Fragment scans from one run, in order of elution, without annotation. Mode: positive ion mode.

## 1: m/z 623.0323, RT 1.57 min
540.0063 [100%]
623.0303 [89%]
477.9889 [38%]
558.0187 [33%]
393.9691 [28%]
475.9917 [22%]
455.9845 [18%]
413.9773 [17%]
415.9705 [15%]
541.0073 [13%]
331.9521 [13%]
351.9583 [10%]
289.9441 [8%]
353.9562 [7%]
457.9822 [5%]
478.9868 [5%]
329.9594 [5%]
333.9509 [5%]
395.9693 [4%]
287.9526 [4%]
291.9401 [4%]
290.9315 [4%]

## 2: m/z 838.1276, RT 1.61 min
622.0314 [100%]
217.0983 [48%]
144.0783 [18%]
623.0419 [17%]
218.0964 [7%]
539.9838 [5%]
219.0737 [5%]
443.8995 [5%]
540.0217 [4%]
216.1178 [4%]
225.0837 [4%]
643.9845 [4%]
498.0106 [4%]
362.9661 [4%]
357.2209 [4%]

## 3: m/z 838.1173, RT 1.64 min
622.0332 [100%]
144.0841 [40%]
217.0966 [34%]
623.0445 [19%]
355.0681 [9%]
622.9893 [8%]
145.0872 [8%]
218.1036 [8%]
621.9044 [6%]
217.0552 [6%]
239.0973 [6%]
191.0464 [6%]
218.0565 [5%]
146.0692 [5%]
564.9802 [5%]

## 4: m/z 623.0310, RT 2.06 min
540.0059 [100%]
623.0319 [91%]
477.9908 [37%]
558.0178 [37%]
475.9930 [25%]
393.9702 [22%]
455.9827 [20%]
413.9766 [17%]
331.9529 [14%]
415.9688 [14%]
541.0127 [13%]
351.9593 [11%]
289.9421 [8%]
329.9613 [6%]
269.9402 [6%]
290.9268 [6%]
291.9396 [5%]
373.9610 [5%]
395.9669 [5%]
478.9845 [5%]
457.9844 [5%]
353.9517 [5%]

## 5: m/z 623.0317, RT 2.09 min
540.0065 [100%]
623.0319 [88%]
477.9878 [41%]
558.0177 [33%]
393.9707 [23%]
475.9916 [23%]
455.9873 [21%]
413.9751 [15%]
541.0112 [14%]
415.9742 [12%]
331.9527 [12%]
351.9601 [8%]
289.9411 [6%]
457.9904 [6%]
478.9718 [5%]
269.9383 [5%]
290.9256 [5%]
333.9481 [5%]
291.9401 [4%]
373.9664 [4%]
395.9690 [4%]
125.9936 [4%]

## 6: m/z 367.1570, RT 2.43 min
184.0719 [100%]
140.0858 [11%]
271.1032 [11%]
115.0549 [10%]
114.0655 [9%]
152.0759 [9%]
337.2033 [7%]
229.0986 [6%]
185.0723 [6%]
138.0717 [6%]
199.0864 [6%]
214.0866 [5%]
240.0913 [5%]
229.0818 [4%]
182.0831 [4%]
339.2233 [4%]
245.0865 [4%]
222.0982 [4%]
277.0621 [4%]
337.1530 [4%]
234.0778 [4%]
137.0906 [4%]

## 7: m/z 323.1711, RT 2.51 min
192.1022 [100%]
164.1094 [60%]
132.0797 [46%]
182.0948 [34%]
186.0894 [14%]
137.0468 [13%]
136.0878 [13%]
95.0906 [10%]
165.1147 [9%]
138.0904 [8%]
140.0854 [7%]
193.1089 [7%]
124.0851 [7%]
187.0983 [7%]
321.0970 [4%]
321.1302 [4%]
216.0884 [4%]
173.0584 [3%]
111.1171 [3%]
185.0831 [3%]
216.9785 [3%]
230.0753 [3%]

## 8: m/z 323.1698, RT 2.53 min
192.1028 [100%]
164.1100 [71%]
132.0777 [46%]
182.0913 [41%]
186.0916 [23%]
95.0882 [14%]
193.0972 [11%]
165.1139 [10%]
138.0906 [9%]
136.0826 [8%]
137.0481 [7%]
140.0833 [5%]
137.0947 [4%]
192.0518 [4%]
133.0853 [3%]
174.0894 [3%]
146.0993 [3%]
114.0669 [3%]
137.0030 [3%]
275.1253 [3%]
321.1456 [3%]
160.0698 [3%]

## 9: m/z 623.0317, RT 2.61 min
623.0321 [100%]
540.0062 [87%]
477.9872 [38%]
558.0186 [31%]
393.9689 [23%]
475.9930 [20%]
455.9864 [17%]
413.9745 [15%]
415.9725 [15%]
541.0107 [12%]
331.9506 [12%]
351.9613 [9%]
289.9416 [7%]
457.9845 [7%]
353.9547 [5%]
290.9271 [5%]
391.9787 [5%]
204.9751 [5%]
269.9359 [5%]
329.9576 [5%]
291.9397 [5%]
395.9682 [5%]

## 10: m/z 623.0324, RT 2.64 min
623.0331 [100%]
540.0051 [99%]
477.9888 [40%]
558.0200 [33%]
475.9934 [23%]
393.9684 [17%]
455.9865 [17%]
415.9673 [14%]
413.9762 [14%]
331.9529 [12%]
541.0098 [11%]
351.9629 [10%]
289.9438 [8%]
457.9871 [7%]
373.9616 [6%]
478.9881 [6%]
353.9591 [6%]
291.9386 [5%]
287.9485 [5%]
395.9645 [5%]
125.9953 [4%]
416.9628 [4%]

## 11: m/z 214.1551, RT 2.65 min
114.0689 [100%]
185.0724 [33%]
114.0441 [14%]
99.0441 [9%]
110.0657 [8%]
120.9856 [7%]
107.0233 [7%]
156.0705 [6%]
150.0781 [6%]
164.0654 [6%]
106.0518 [6%]
198.0656 [6%]
131.0585 [5%]
176.0059 [5%]
208.1012 [5%]

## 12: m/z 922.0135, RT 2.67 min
922.0092 [100%]
301.0681 [63%]
302.0747 [11%]
279.0820 [4%]
789.9767 [3%]
303.0682 [3%]
301.0028 [3%]
677.9478 [2%]
506.0833 [2%]
126.0627 [2%]
314.0109 [2%]
114.0711 [2%]
325.1256 [2%]
211.0438 [2%]
236.1438 [2%]
716.2177 [2%]
542.0629 [2%]
323.0595 [2%]
476.3640 [2%]

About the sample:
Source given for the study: animalia
Instrument: maXis
Preparation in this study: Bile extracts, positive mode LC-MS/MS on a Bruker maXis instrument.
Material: bile
Method: positive mode LC-MS/MS, maXis
Study: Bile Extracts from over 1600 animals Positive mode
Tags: Bile Acids, Animals, Bile Salts
MassIVE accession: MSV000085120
